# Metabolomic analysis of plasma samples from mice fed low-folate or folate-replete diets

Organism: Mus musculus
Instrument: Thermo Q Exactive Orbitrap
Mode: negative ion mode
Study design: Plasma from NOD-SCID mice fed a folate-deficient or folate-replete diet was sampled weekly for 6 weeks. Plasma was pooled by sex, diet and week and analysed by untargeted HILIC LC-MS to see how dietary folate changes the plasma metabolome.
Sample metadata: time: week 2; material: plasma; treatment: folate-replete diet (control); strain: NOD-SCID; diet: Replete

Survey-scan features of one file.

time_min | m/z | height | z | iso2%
4.49 | 139.007 | 3.5e5 | - | -
4.49 | 220.937 | 7.1e4 | - | -
4.51 | 167.047 | 3.7e4 | - | -
4.53 | 215.104 | 2.4e5 | - | -
4.55 | 103.999 | 6.0e4 | - | -
4.57 | 401.057 | 3.9e4 | - | -
4.59 | 129.039 | 2.0e5 | - | -
4.59 | 338.137 | 6.5e4 | - | -
4.59 | 168.028 | 4.5e4 | - | -
4.59 | 135.971 | 4.2e4 | - | -
4.59 | 257.078 | 3.8e4 | - | -
4.61 | 185.013 | 1.0e5 | - | -
4.61 | 293.117 | 9.7e4 | - | -
4.63 | 825.739 | 3.6e4 | - | -
4.65 | 143.108 | 3.7e5 | - | -
4.65 | 371.145 | 1.5e5 | - | -
4.65 | 146.083 | 4.9e4 | - | -
4.67 | 256.156 | 1.4e5 | - | -
4.67 | 155.002 | 1.3e5 | - | -
4.67 | 202.073 | 9.7e4 | - | -
4.67 | 195.034 | 6.7e4 | - | -
4.67 | 185.046 | 3.8e4 | - | -
4.69 | 385.166 | 6.7e4 | - | -
4.69 | 150.018 | 6.3e4 | - | -
4.71 | 115.071 | 4.0e5 | - | -
4.71 | 73.030 | 1.5e5 | - | -
4.71 | 223.076 | 8.4e4 | - | -
4.71 | 164.058 | 5.5e4 | - | -
4.73 | 322.078 | 1.1e5 | - | -
4.73 | 99.009 | 6.4e4 | - | -
4.73 | 144.031 | 5.0e4 | - | -
4.73 | 240.086 | 4.5e4 | - | -
4.75 | 219.107 | 3.1e5 | - | -
4.75 | 437.215 | 4.3e4 | - | -
4.77 | 392.070 | 1.3e5 | - | -
4.77 | 399.059 | 5.8e4 | - | -
4.79 | 400.055 | 2.2e5 | - | -
4.79 | 221.031 | 6.2e4 | - | -
4.79 | 122.025 | 4.6e4 | - | -
4.79 | 321.082 | 4.0e4 | - | -
4.81 | 276.932 | 1.0e5 | - | -
4.81 | 361.139 | 5.7e4 | - | -
4.83 | 139.007 | 3.8e5 | - | -
4.83 | 166.018 | 3.8e5 | - | -
4.83 | 160.062 | 1.8e5 | - | -
4.83 | 129.020 | 7.2e4 | - | -
4.83 | 334.028 | 5.8e4 | - | -
4.83 | 110.036 | 5.7e4 | - | -
4.85 | 147.067 | 1.8e5 | - | -
4.85 | 114.020 | 1.3e5 | - | -
4.85 | 117.056 | 8.6e4 | - | -
4.85 | 190.051 | 3.7e4 | - | -
4.86 | 174.056 | 1.1e5 | - | -
4.86 | 88.041 | 5.8e4 | - | -
4.86 | 235.073 | 5.6e4 | - | -
4.86 | 462.174 | 3.7e4 | - | -
4.88 | 143.035 | 1.4e5 | - | -
4.88 | 418.148 | 4.7e4 | - | -
4.88 | 221.007 | 4.2e4 | - | -
4.88 | 188.057 | 3.4e4 | - | -
4.90 | 164.003 | 4.5e4 | - | -
4.90 | 90.954 | 3.4e4 | - | -
4.92 | 336.131 | 8.5e4 | - | -
4.92 | 164.063 | 3.6e4 | - | -
4.94 | 164.069 | 1.9e5 | - | -
4.94 | 164.064 | 8.8e4 | - | -
4.94 | 174.096 | 7.6e4 | - | -
4.98 | 164.016 | 4.3e4 | - | -
5.00 | 130.051 | 1.5e5 | - | -
5.00 | 425.014 | 8.4e4 | - | -
5.00 | 174.091 | 5.2e4 | - | -
5.00 | 334.898 | 3.6e4 | - | -
5.00 | 445.984 | 3.5e4 | - | -
5.02 | 243.063 | 4.0e5 | 1 | -
5.02 | 327.025 | 4.0e5 | 1 | 30
5.02 | 84.951 | 3.2e5 | - | -
5.02 | 351.134 | 2.2e5 | 1 | -
5.02 | 418.169 | 2.1e5 | 1 | -
5.02 | 265.045 | 7.1e4 | - | -
5.02 | 256.920 | 4.6e4 | - | -
5.02 | 385.188 | 3.8e4 | - | -
5.04 | 361.161 | 1.8e5 | 1 | -
5.04 | 375.161 | 8.8e4 | - | -
5.04 | 165.069 | 7.2e4 | - | -
5.04 | 130.931 | 6.1e4 | - | -
5.04 | 214.092 | 5.1e4 | - | -
5.06 | 348.065 | 2.7e5 | - | -
5.06 | 204.065 | 1.0e5 | - | -
5.06 | 410.088 | 1.0e5 | - | -
5.06 | 164.080 | 9.6e4 | - | -
5.06 | 279.040 | 7.2e4 | - | -
5.06 | 306.059 | 6.1e4 | - | -
5.06 | 329.040 | 6.0e4 | - | -
5.06 | 392.033 | 3.5e4 | - | -
5.08 | 156.076 | 2.6e5 | - | -
5.08 | 425.121 | 1.4e5 | - | -
5.08 | 167.018 | 3.9e4 | - | -
5.08 | 164.128 | 3.8e4 | - | -
5.10 | 410.158 | 1.8e5 | 1 | -
5.10 | 427.030 | 5.5e4 | - | -
